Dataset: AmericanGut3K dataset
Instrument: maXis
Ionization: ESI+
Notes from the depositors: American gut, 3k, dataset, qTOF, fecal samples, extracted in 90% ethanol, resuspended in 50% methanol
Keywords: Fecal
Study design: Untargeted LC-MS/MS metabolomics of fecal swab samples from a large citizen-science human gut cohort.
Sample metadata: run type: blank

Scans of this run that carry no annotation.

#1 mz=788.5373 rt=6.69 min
- [87.0425:347]
- [88.0467:86]
- [117.0771:101]
- [151.1523:95]
- [183.1007:86]
- [201.1231:86]
- [227.2060:86]
- [281.1105:77]
- [339.2824:83]
- [494.9146:80]
- [579.2061:80]
- [701.4873:77]
- [748.4829:89]
- [788.5412:1000]

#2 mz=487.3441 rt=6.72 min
- [175.1335:536]
- [181.0851:553]
- [183.2076:393]
- [189.0931:696]
- [251.9721:482]
- [283.2002:482]
- [285.1827:1000]
- [307.1151:661]
- [359.2370:446]
- [397.7597:393]
- [400.4668:446]
- [443.2385:768]
- [467.3757:500]
- [484.9383:553]

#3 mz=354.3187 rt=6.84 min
- [75.0255:185]
- [77.0046:123]
- [100.0763:200]
- [107.0469:135]
- [115.0560:142]
- [131.0879:223]
- [236.1935:115]
- [295.2864:312]
- [313.2984:204]
- [313.9966:119]
- [331.2637:188]
- [331.3004:1000]
- [331.7562:131]
- [354.3224:315]

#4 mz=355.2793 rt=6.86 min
- [77.0040:47]
- [100.0747:37]
- [117.0695:41]
- [153.0966:24]
- [169.0721:38]
- [274.3257:41]
- [293.1993:36]
- [300.3019:29]
- [313.2971:36]
- [315.2794:40]
- [331.3027:184]
- [333.3003:26]
- [340.3642:53]
- [355.2799:1000]

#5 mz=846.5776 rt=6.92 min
- [87.0429:278]
- [112.1171:52]
- [117.0871:54]
- [184.0737:57]
- [226.1230:54]
- [232.9810:65]
- [330.1753:59]
- [355.1326:65]
- [406.0023:80]
- [503.1689:54]
- [749.8932:56]
- [805.5352:57]
- [843.4884:94]
- [846.5779:1000]

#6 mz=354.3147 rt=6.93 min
- [77.0057:1000]
- [85.0408:228]
- [113.0724:228]
- [117.0754:551]
- [125.0824:220]
- [131.0868:370]
- [147.0808:276]
- [161.1376:252]
- [188.0019:213]
- [223.0695:220]
- [314.2484:331]
- [315.3013:220]
- [331.3014:441]
- [332.3015:638]

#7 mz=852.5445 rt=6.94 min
- [87.0448:688]
- [184.0731:275]
- [271.1297:248]
- [382.1872:312]
- [385.1700:220]
- [418.3539:220]
- [449.7430:294]
- [509.5032:238]
- [521.8451:220]
- [614.3226:211]
- [689.4714:294]
- [805.5278:578]
- [844.1962:275]
- [852.5480:1000]

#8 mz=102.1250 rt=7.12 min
- [100.0745:50]
- [102.1273:1000]

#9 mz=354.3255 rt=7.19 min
- [75.0251:82]
- [77.0052:168]
- [99.0631:53]
- [113.0771:133]
- [117.0733:87]
- [310.3109:76]
- [313.2908:289]
- [314.2950:139]
- [319.2142:73]
- [331.3020:1000]
- [332.2763:58]
- [333.3103:58]
- [349.3140:130]
- [354.3228:411]

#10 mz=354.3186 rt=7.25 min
- [77.0086:161]
- [85.0478:97]
- [95.0168:130]
- [96.0137:116]
- [127.0937:89]
- [131.0887:133]
- [214.8907:91]
- [293.2661:97]
- [313.0730:100]
- [313.2941:363]
- [331.3042:1000]
- [332.3041:230]
- [352.3481:100]
- [354.3164:826]

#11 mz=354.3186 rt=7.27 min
- [95.0144:174]
- [95.0882:101]
- [99.0619:110]
- [129.0724:93]
- [131.0911:114]
- [230.1385:89]
- [311.2806:77]
- [313.2905:319]
- [314.3070:112]
- [331.3026:1000]
- [332.2982:261]
- [333.3075:104]
- [349.3071:135]
- [354.3162:721]

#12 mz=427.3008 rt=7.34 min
- [135.1186:70]
- [150.0280:86]
- [175.9920:96]
- [193.0398:89]
- [207.1110:102]
- [217.0283:102]
- [235.2397:153]
- [281.1686:102]
- [286.1000:83]
- [311.2183:80]
- [371.6936:89]
- [387.0345:86]
- [425.2932:80]
- [427.3051:1000]

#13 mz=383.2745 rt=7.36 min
- [87.0448:62]
- [119.0893:83]
- [123.0839:87]
- [142.9422:80]
- [143.1149:118]
- [147.1197:94]
- [292.8680:87]
- [306.1213:66]
- [321.1851:101]
- [333.8376:108]
- [381.1797:73]
- [381.2485:69]
- [381.3264:188]
- [383.2795:1000]

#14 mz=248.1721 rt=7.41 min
- [120.0094:69]
- [124.0873:1000]
- [134.9724:43]
- [165.1084:192]
- [189.1146:75]
- [206.1370:147]
- [207.1385:64]
- [212.1341:93]
- [215.1493:93]

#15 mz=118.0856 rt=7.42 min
- [100.9378:73]
- [118.0870:1000]

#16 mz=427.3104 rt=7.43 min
- [117.0892:90]
- [135.0775:61]
- [165.0895:81]
- [257.1254:73]
- [424.6887:84]
- [425.2806:110]
- [425.7566:84]
- [427.3044:1000]

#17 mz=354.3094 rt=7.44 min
- [75.0246:144]
- [77.0052:164]
- [95.0155:104]
- [107.0536:64]
- [117.0716:144]
- [145.1086:60]
- [147.0827:141]
- [190.8693:58]
- [241.1593:61]
- [313.2944:176]
- [314.2946:100]
- [331.3036:1000]
- [332.3066:305]
- [349.3148:86]

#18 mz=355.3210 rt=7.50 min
- [85.1012:97]
- [93.0363:82]
- [99.0639:124]
- [101.0415:138]
- [107.0479:144]
- [117.0720:151]
- [131.0875:281]
- [149.1002:93]
- [313.2954:210]
- [314.2977:99]
- [331.3026:1000]
- [332.3043:243]
- [349.3150:165]
- [355.3214:204]

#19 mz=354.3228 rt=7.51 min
- [77.0042:114]
- [93.0370:119]
- [95.0150:114]
- [113.0754:144]
- [117.0730:79]
- [139.1492:82]
- [147.0847:110]
- [313.2880:344]
- [314.2936:79]
- [315.2980:82]
- [331.3009:1000]
- [332.3068:127]
- [349.3136:105]
- [354.3177:458]

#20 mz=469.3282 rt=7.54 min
- [121.1044:69]
- [187.0364:840]
- [208.0594:72]
- [233.9878:102]
- [239.1563:99]
- [286.1815:78]
- [421.3497:81]
- [423.3540:81]
- [435.3385:81]
- [466.1093:99]
- [466.5324:72]
- [467.2671:81]
- [467.3681:259]
- [469.3320:1000]

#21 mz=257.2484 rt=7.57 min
- [89.0589:153]
- [95.0857:83]
- [97.1259:86]
- [111.0797:83]
- [115.1144:123]
- [125.0975:83]
- [135.1163:184]
- [149.1336:89]
- [177.1153:89]
- [193.1868:126]
- [201.1838:98]
- [209.1910:86]
- [239.1388:95]
- [257.2490:1000]

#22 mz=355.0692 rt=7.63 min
- [77.0066:196]
- [107.0534:143]
- [117.0693:107]
- [121.0672:113]
- [129.0750:101]
- [131.0748:98]
- [290.8870:98]
- [295.2805:107]
- [311.1958:107]
- [313.2911:190]
- [322.9939:131]
- [331.3025:1000]
- [332.3105:396]
- [349.3110:131]

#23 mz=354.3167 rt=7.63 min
- [77.0063:177]
- [85.0473:233]
- [85.0995:153]
- [89.0367:108]
- [117.0790:125]
- [121.0687:108]
- [124.0854:115]
- [149.0977:125]
- [257.1905:132]
- [313.2915:222]
- [331.3050:1000]
- [332.3119:292]
- [349.3131:163]
- [354.3195:510]

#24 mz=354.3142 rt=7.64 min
- [75.0250:151]
- [85.1034:120]
- [95.0162:196]
- [97.0499:148]
- [131.0869:182]
- [145.1079:117]
- [147.0801:134]
- [313.2925:337]
- [314.2941:227]
- [319.0932:151]
- [331.3023:1000]
- [332.3051:251]
- [349.3177:247]
- [354.3186:516]

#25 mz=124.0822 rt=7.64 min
- [99.9480:1000]

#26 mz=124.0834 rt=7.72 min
- [97.0436:43]
- [106.0730:59]
- [124.0853:1000]

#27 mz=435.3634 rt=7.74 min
- [98.9834:1000]
- [116.9997:200]
- [123.0430:69]
- [175.0008:69]
- [179.0016:78]
- [197.0073:131]
- [215.9873:66]
- [229.0017:241]
- [237.1891:100]
- [238.0658:81]
- [248.0100:69]
- [331.0755:122]
- [357.2251:81]
- [432.3549:78]

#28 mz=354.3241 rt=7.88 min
- [75.0263:203]
- [99.0652:102]
- [101.0425:108]
- [113.0789:121]
- [117.0728:345]
- [127.0977:95]
- [131.0886:229]
- [147.0881:153]
- [161.0997:89]
- [201.1671:76]
- [273.2241:83]
- [313.2972:384]
- [331.3038:1000]
- [349.3118:220]

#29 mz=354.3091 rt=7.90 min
- [77.0044:70]
- [95.0155:77]
- [97.0492:63]
- [113.0753:77]
- [117.0748:46]
- [147.0855:70]
- [187.0813:42]
- [233.1925:43]
- [313.2946:195]
- [331.3020:1000]
- [332.3063:225]
- [333.3038:76]
- [349.3197:113]
- [352.2200:53]

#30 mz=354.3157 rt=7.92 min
- [75.0267:132]
- [99.0604:84]
- [113.0733:64]
- [131.0889:134]
- [139.0762:66]
- [284.9855:75]
- [314.2898:109]
- [331.3018:1000]
- [332.3076:381]
- [333.3032:95]
- [349.3098:82]
- [350.3052:82]
- [352.2418:106]
- [354.3179:796]
